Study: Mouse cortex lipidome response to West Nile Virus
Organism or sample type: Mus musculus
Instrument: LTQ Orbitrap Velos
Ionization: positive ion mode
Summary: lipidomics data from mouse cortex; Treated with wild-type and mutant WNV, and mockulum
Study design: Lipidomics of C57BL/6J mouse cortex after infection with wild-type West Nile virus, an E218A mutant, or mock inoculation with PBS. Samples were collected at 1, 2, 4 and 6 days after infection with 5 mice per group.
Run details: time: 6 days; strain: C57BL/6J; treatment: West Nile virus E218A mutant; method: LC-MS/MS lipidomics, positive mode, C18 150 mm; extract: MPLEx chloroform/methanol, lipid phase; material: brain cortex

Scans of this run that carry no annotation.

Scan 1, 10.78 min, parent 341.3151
ion 325.195: 67; ion 324.279: 33; ion 307.306: 3; ion 297.260: 9; ion 296.235: 5; ion 295.266: 7; ion 294.195: 36; ion 280.210: 2; ion 279.227: 100; ion 278.247: 23;
ion 276.219: 5; ion 261.277: 2; ion 251.032: 2; ion 238.194: 2; ion 195.094: 4; ion 181.153: 3; ion 180.088: 2; ion 167.100: 5; ion 166.012: 4; ion 143.172: 7;
ion 128.057: 13

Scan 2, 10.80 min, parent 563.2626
ion 554.517: 5; ion 546.394: 7; ion 545.434: 47; ion 544.486: 32; ion 534.398: 4; ion 531.450: 8; ion 530.630: 4; ion 527.305: 5; ion 520.214: 15; ion 519.252: 20;
ion 518.325: 23; ion 517.354: 13; ion 507.220: 100; ion 506.019: 5; ion 505.335: 8; ion 503.558: 8; ion 502.210: 9; ion 501.251: 13; ion 500.324: 10; ion 392.333: 5;
ion 348.382: 5; ion 318.259: 4

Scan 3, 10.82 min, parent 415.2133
ion 398.376: 2; ion 397.227: 100; ion 378.222: 2; ion 233.065: 48; ion 204.160: 3; ion 147.037: 13; ion 130.104: 4; ion 129.073: 7

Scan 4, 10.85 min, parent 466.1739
ion 449.151: 10; ion 402.922: 4; ion 393.086: 100; ion 339.298: 5; ion 337.023: 13; ion 318.767: 4; ion 310.764: 4; ion 294.317: 6; ion 261.211: 4; ion 251.217: 3;
ion 246.206: 4; ion 184.073: 6; ion 180.213: 4; ion 170.119: 4; ion 166.843: 4; ion 127.067: 5; ion 109.968: 4; ion 106.847: 3

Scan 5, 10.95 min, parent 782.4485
ion 764.404: 65; ion 755.356: 12; ion 739.597: 13; ion 726.637: 12; ion 724.529: 15; ion 723.518: 100; ion 722.521: 12; ion 700.848: 14; ion 690.159: 9; ion 684.454: 48;
ion 658.214: 9; ion 641.688: 30; ion 628.435: 15; ion 608.519: 16; ion 575.584: 12; ion 501.591: 11; ion 487.127: 22; ion 480.413: 13; ion 475.105: 31; ion 405.104: 13;
ion 334.260: 53; ion 298.117: 8

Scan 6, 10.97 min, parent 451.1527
ion 434.306: 7; ion 433.289: 12; ion 406.178: 5; ion 395.070: 100; ion 394.101: 26; ion 393.237: 5; ion 318.184: 10

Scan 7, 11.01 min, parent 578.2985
ion 569.273: 31; ion 561.295: 32; ion 560.375: 100; ion 559.411: 38; ion 533.254: 27; ion 532.560: 14; ion 522.267: 82; ion 450.406: 12; ion 363.290: 9; ion 361.140: 14;
ion 334.148: 9; ion 321.258: 17; ion 320.196: 11; ion 301.226: 10; ion 300.189: 36; ion 283.040: 11; ion 282.049: 13; ion 280.161: 13; ion 265.169: 79; ion 247.254: 15;
ion 239.187: 39; ion 217.949: 14

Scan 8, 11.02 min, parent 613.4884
ion 595.466: 15; ion 577.457: 47; ion 527.216: 11; ion 485.949: 4; ion 405.796: 4; ion 336.239: 12; ion 318.227: 100; ion 300.216: 27; ion 194.131: 4; ion 191.882: 4;
ion 164.062: 4; ion 98.905: 4

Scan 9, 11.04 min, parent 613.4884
ion 596.308: 6; ion 595.443: 100; ion 577.513: 67; ion 527.372: 3; ion 358.091: 5; ion 357.092: 6; ion 356.004: 2; ion 318.266: 20

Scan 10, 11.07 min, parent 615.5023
ion 597.484: 7; ion 579.472: 12; ion 528.216: 11; ion 511.036: 2; ion 510.208: 7; ion 393.072: 2; ion 338.254: 7; ion 336.239: 14; ion 320.245: 53; ion 319.229: 4;
ion 318.227: 100; ion 302.234: 12; ion 302.203: 3; ion 300.217: 22; ion 186.216: 2; ion 124.937: 6

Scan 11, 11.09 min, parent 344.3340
ion 326.221: 7; ion 314.122: 6; ion 313.230: 4; ion 288.291: 3; ion 288.071: 100; ion 287.068: 28; ion 284.112: 41; ion 260.029: 3; ion 258.068: 3; ion 255.232: 6;
ion 231.075: 4; ion 228.049: 22; ion 227.046: 13; ion 218.073: 11; ion 211.266: 3; ion 176.019: 9; ion 175.016: 17; ion 110.937: 3

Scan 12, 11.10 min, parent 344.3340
ion 328.124: 2; ion 327.255: 3; ion 326.102: 3; ion 313.254: 14; ion 298.155: 2; ion 289.018: 6; ion 288.083: 100; ion 287.110: 34; ion 285.127: 4; ion 284.231: 6;
ion 281.247: 2; ion 272.084: 3; ion 262.310: 5; ion 232.145: 3; ion 114.094: 4; ion 83.053: 3

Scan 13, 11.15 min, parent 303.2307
ion 300.229: 5; ion 298.297: 5; ion 285.247: 100; ion 267.226: 16; ion 261.268: 7; ion 257.212: 45; ion 248.051: 9; ion 233.144: 13; ion 217.184: 4; ion 214.896: 9;
ion 211.100: 8; ion 205.048: 15; ion 201.181: 27; ion 187.172: 4; ion 177.204: 7; ion 169.099: 27; ion 159.181: 7; ion 141.051: 4; ion 133.103: 7; ion 123.018: 10;
ion 119.000: 12; ion 105.050: 5

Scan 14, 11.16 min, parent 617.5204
ion 599.498: 31; ion 581.488: 70; ion 338.254: 9; ion 320.243: 100; ion 302.232: 21

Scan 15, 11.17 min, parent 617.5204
ion 600.507: 8; ion 599.488: 100; ion 581.470: 55; ion 320.220: 2; ion 302.315: 3

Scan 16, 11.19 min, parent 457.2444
ion 448.848: 7; ion 440.256: 8; ion 439.252: 100; ion 422.419: 6; ion 421.259: 7; ion 412.426: 9; ion 411.333: 6; ion 399.238: 5; ion 398.085: 4; ion 397.182: 5;
ion 384.427: 4; ion 383.272: 5; ion 381.150: 4; ion 377.352: 4; ion 367.202: 7; ion 322.372: 4; ion 320.285: 9; ion 295.223: 5; ion 250.022: 10; ion 249.129: 6;
ion 157.184: 11; ion 156.096: 25

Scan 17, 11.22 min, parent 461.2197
ion 444.294: 17; ion 443.250: 14; ion 429.270: 5; ion 406.109: 11; ion 405.095: 100; ion 401.248: 3; ion 354.150: 8; ion 353.126: 95; ion 349.140: 4; ion 297.170: 3

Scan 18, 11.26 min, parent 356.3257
ion 339.237: 94; ion 338.130: 100; ion 326.871: 37; ion 324.246: 9; ion 320.211: 9; ion 318.348: 61; ion 314.255: 18; ion 310.343: 49; ion 308.205: 12; ion 307.103: 10;
ion 302.753: 12; ion 300.316: 34; ion 293.325: 28; ion 279.263: 9; ion 269.226: 19; ion 262.108: 11; ion 255.038: 18; ion 242.103: 18; ion 212.067: 11; ion 204.225: 17;
ion 186.064: 24; ion 166.031: 10

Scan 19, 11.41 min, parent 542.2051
ion 525.373: 50; ion 524.421: 100; ion 523.491: 30; ion 510.360: 10; ion 484.283: 14; ion 483.522: 12; ion 477.577: 18; ion 476.301: 11; ion 412.482: 28; ion 401.488: 22;
ion 388.309: 17; ion 381.452: 12; ion 370.267: 20; ion 364.316: 19; ion 355.272: 12; ion 350.284: 11; ion 320.099: 14; ion 309.251: 14; ion 299.345: 16; ion 246.279: 14;
ion 189.064: 32; ion 184.106: 13

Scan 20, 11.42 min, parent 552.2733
ion 451.154: 100; ion 450.151: 36; ion 449.147: 6; ion 395.091: 58; ion 394.089: 38; ion 393.087: 10; ion 262.998: 2; ion 155.009: 3; ion 131.085: 2; ion 123.117: 3;
ion 109.101: 6; ion 95.086: 5

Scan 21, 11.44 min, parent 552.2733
ion 534.228: 4; ion 507.296: 3; ion 496.996: 2; ion 496.185: 100; ion 495.225: 24; ion 494.240: 2; ion 465.327: 3; ion 451.120: 23; ion 450.121: 6; ion 311.283: 3;
ion 293.183: 3

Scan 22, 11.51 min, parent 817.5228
ion 799.491: 9; ion 719.494: 5; ion 710.323: 3; ion 679.036: 4; ion 532.190: 5; ion 507.436: 5; ion 507.062: 4; ion 451.326: 4; ion 439.871: 4; ion 410.458: 4;
ion 361.783: 3; ion 347.336: 4; ion 279.901: 3; ion 279.107: 7; ion 277.110: 100; ion 261.115: 27; ion 260.078: 4; ion 259.099: 35; ion 244.986: 4; ion 238.256: 3;
ion 178.040: 8

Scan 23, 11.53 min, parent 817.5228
ion 800.537: 2; ion 799.485: 100; ion 781.493: 6; ion 734.492: 3; ion 731.086: 4; ion 719.593: 5; ion 693.531: 2; ion 685.532: 3; ion 632.717: 3; ion 631.574: 4;
ion 609.531: 3; ion 551.376: 4; ion 509.355: 3; ion 493.342: 4; ion 377.065: 4; ion 319.147: 7; ion 277.026: 30; ion 260.998: 9; ion 260.123: 3; ion 259.182: 9;
ion 231.120: 2; ion 207.150: 2

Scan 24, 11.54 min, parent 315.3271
ion 297.229: 4; ion 270.227: 3; ion 259.079: 10; ion 231.066: 11; ion 203.129: 3; ion 202.167: 4; ion 175.065: 5; ion 174.083: 37; ion 173.082: 79; ion 172.089: 48;
ion 155.080: 3; ion 144.093: 22; ion 143.099: 100; ion 142.083: 91

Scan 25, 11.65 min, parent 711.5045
ion 695.258: 29; ion 694.443: 65; ion 693.391: 82; ion 692.088: 26; ion 653.308: 99; ion 649.446: 50; ion 624.204: 29; ion 621.401: 29; ion 613.741: 100; ion 533.730: 28;
ion 452.213: 30; ion 432.334: 37; ion 407.477: 30; ion 386.087: 28; ion 384.072: 39; ion 313.319: 51; ion 308.255: 27; ion 305.197: 27; ion 278.242: 28; ion 230.220: 25;
ion 219.065: 36; ion 175.090: 30

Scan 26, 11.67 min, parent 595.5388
ion 565.146: 7; ion 540.517: 4; ion 503.698: 4; ion 481.172: 11; ion 370.799: 5; ion 344.392: 4; ion 309.942: 4; ion 249.872: 6; ion 234.261: 4; ion 224.124: 5;
ion 220.131: 5; ion 207.997: 8; ion 206.114: 9; ion 194.115: 19; ion 184.073: 24; ion 133.887: 4; ion 117.010: 100; ion 108.044: 8

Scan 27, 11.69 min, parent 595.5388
ion 587.412: 2; ion 586.382: 5; ion 579.359: 2; ion 578.391: 14; ion 577.270: 16; ion 566.207: 5; ion 565.154: 5; ion 560.377: 2; ion 551.425: 2; ion 540.203: 12;
ion 539.186: 100; ion 538.343: 3; ion 537.335: 6; ion 525.481: 2; ion 481.110: 6; ion 477.112: 2; ion 400.007: 2; ion 394.119: 2; ion 318.272: 2; ion 184.045: 4

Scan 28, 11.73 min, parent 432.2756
ion 416.356: 3; ion 415.257: 100; ion 414.275: 8; ion 387.387: 3; ion 377.112: 8; ion 349.183: 40; ion 322.852: 9; ion 322.001: 4; ion 320.914: 17; ion 319.945: 3;
ion 319.016: 3; ion 279.139: 3; ion 244.889: 2; ion 229.196: 7; ion 227.178: 6; ion 223.138: 3; ion 210.205: 10; ion 206.035: 5; ion 201.102: 27; ion 140.075: 3

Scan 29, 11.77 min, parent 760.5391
ion 743.539: 100; ion 742.484: 9; ion 715.513: 4; ion 523.444: 3; ion 511.437: 3; ion 493.237: 3; ion 467.220: 4; ion 465.342: 7; ion 463.226: 3; ion 435.387: 3;
ion 407.368: 8; ion 377.256: 5; ion 349.134: 10; ion 319.148: 7; ion 291.150: 12; ion 261.038: 9; ion 233.153: 15; ion 203.003: 9; ion 184.022: 7; ion 175.014: 10

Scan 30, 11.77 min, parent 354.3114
ion 318.240: 100; ion 172.152: 3; ion 171.149: 5; ion 154.122: 4; ion 103.075: 45
